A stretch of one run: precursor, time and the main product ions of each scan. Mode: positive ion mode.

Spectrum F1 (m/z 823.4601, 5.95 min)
70.0651 -> 49, 197.1285 -> 92, 215.1393 -> 84, 229.1548 -> 389, 233.1282 -> 103, 244.1304 -> 106, 245.1306 -> 83, 261.1254 -> 87, 263.1401 -> 112, 286.1770 -> 90, 298.1753 -> 107, 326.2086 -> 162, 360.1923 -> 946, 361.1963 -> 204, 383.2293 -> 486, 384.2321 -> 145, 397.2451 -> 207, 496.3122 -> 200, 530.2991 -> 60, 552.3755 -> 93, 652.4047 -> 67, 790.4136 -> 999, 791.4183 -> 510, 792.4214 -> 116

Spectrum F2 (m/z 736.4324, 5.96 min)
70.0652 -> 131, 86.0962 -> 47, 116.0699 -> 89, 183.1491 -> 33, 200.1402 -> 41, 211.1447 -> 42, 213.1232 -> 999, 214.1262 -> 151, 215.1384 -> 79, 217.1335 -> 127, 229.1539 -> 87, 243.1350 -> 52, 244.1296 -> 97, 244.1652 -> 51, 245.1285 -> 122, 246.1317 -> 49, 261.1249 -> 32, 263.1396 -> 41, 326.2097 -> 38, 360.1913 -> 74, 383.2292 -> 37, 733.3617 -> 56, 734.3625 -> 130, 734.8923 -> 72, 736.4241 -> 151

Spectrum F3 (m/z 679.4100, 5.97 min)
70.0650 -> 69, 72.0809 -> 27, 116.0707 -> 46, 211.1445 -> 22, 213.1234 -> 999, 214.1262 -> 118, 312.1925 -> 30, 679.4080 -> 63

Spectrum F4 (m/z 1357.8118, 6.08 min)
213.1227 -> 17, 360.1921 -> 29, 361.1959 -> 8, 383.2294 -> 12, 395.2649 -> 18, 496.3143 -> 9, 607.3820 -> 25, 638.3505 -> 14, 650.3868 -> 10, 751.4344 -> 32, 752.4379 -> 17, 790.4148 -> 53, 791.4132 -> 22, 1046.6244 -> 31, 1047.6282 -> 20, 1145.6919 -> 249, 1146.6949 -> 153, 1147.6973 -> 51, 1148.6938 -> 13, 1357.8075 -> 999

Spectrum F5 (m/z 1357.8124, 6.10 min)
213.1233 -> 24, 360.1921 -> 30, 383.2275 -> 7, 395.2640 -> 18, 496.3131 -> 9, 607.3812 -> 25, 751.4343 -> 35, 752.4387 -> 16, 790.4123 -> 42, 791.4178 -> 17, 1046.6190 -> 42, 1047.6263 -> 18, 1145.6904 -> 271, 1146.6927 -> 173, 1147.6974 -> 57, 1357.8068 -> 999

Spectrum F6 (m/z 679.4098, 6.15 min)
70.0649 -> 70, 72.0808 -> 24, 116.0705 -> 49, 211.1437 -> 22, 213.1230 -> 999, 214.1264 -> 111, 312.1913 -> 29, 679.4058 -> 55

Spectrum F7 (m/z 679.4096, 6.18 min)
70.0648 -> 69, 72.0803 -> 25, 116.0703 -> 48, 183.1488 -> 20, 211.1438 -> 24, 213.1229 -> 999, 214.1262 -> 111, 312.1911 -> 29, 679.4069 -> 57

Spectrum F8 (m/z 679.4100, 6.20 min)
70.0650 -> 69, 72.0808 -> 25, 116.0704 -> 48, 211.1440 -> 27, 213.1231 -> 999, 214.1265 -> 113, 312.1916 -> 29, 679.4070 -> 57

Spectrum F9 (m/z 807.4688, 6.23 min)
70.0654 -> 114, 116.0705 -> 37, 183.1492 -> 48, 197.1300 -> 37, 199.1084 -> 36, 211.1450 -> 42, 213.1227 -> 44, 215.1393 -> 999, 216.1428 -> 93, 217.1348 -> 64, 226.1206 -> 42, 227.1033 -> 45, 229.1558 -> 82, 230.1134 -> 86, 244.1294 -> 142, 245.1263 -> 97, 316.1865 -> 138, 326.1713 -> 51, 326.2095 -> 47, 331.1646 -> 37, 360.1914 -> 95, 453.2470 -> 55, 491.2507 -> 68, 602.2681 -> 62, 603.3143 -> 100, 700.3993 -> 53, 700.9037 -> 40, 762.4507 -> 148, 763.4518 -> 65, 807.4677 -> 672

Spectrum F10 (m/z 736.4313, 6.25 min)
70.0652 -> 81, 72.0811 -> 27, 86.0967 -> 23, 116.0711 -> 70, 169.1341 -> 21, 200.1401 -> 38, 213.1241 -> 999, 214.1275 -> 128, 215.1388 -> 40, 217.1347 -> 86, 218.1380 -> 21, 229.1558 -> 43, 243.1347 -> 55, 244.1348 -> 36, 244.1663 -> 24, 245.1304 -> 114, 246.1331 -> 38, 312.1942 -> 31, 360.1936 -> 69, 361.1967 -> 21, 733.3623 -> 39, 734.3645 -> 97, 736.4305 -> 91

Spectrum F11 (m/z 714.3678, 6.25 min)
70.0652 -> 89, 86.0970 -> 36, 116.0708 -> 26, 130.0510 -> 23, 147.0768 -> 143, 155.0826 -> 25, 183.1505 -> 56, 211.1446 -> 72, 227.1050 -> 51, 229.1558 -> 108, 230.1139 -> 22, 244.1304 -> 999, 245.1333 -> 136, 277.1669 -> 24, 284.1621 -> 35, 337.2258 -> 31, 360.1955 -> 32, 365.2214 -> 36, 656.3245 -> 27, 712.4219 -> 66, 714.3670 -> 339

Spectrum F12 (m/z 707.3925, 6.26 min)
70.0656 -> 156, 72.0814 -> 65, 86.0970 -> 51, 116.0710 -> 204, 155.0831 -> 59, 169.0985 -> 65, 183.1507 -> 120, 186.1252 -> 490, 211.1450 -> 136, 214.1199 -> 168, 215.1406 -> 200, 229.1558 -> 210, 230.1138 -> 66, 244.1304 -> 277, 284.1280 -> 78, 326.2092 -> 92, 360.1935 -> 69, 707.3925 -> 999

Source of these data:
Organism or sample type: Burkholderia
Acquired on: impact
Preparation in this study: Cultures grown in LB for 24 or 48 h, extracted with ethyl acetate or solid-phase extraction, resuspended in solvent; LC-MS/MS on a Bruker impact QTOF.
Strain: Burkholderia cenocepacia K56-2
Medium: LB
Extract: solid-phase extraction
Genotype: wild type
Dataset: Burkholderia trimethoprim LB
Accession: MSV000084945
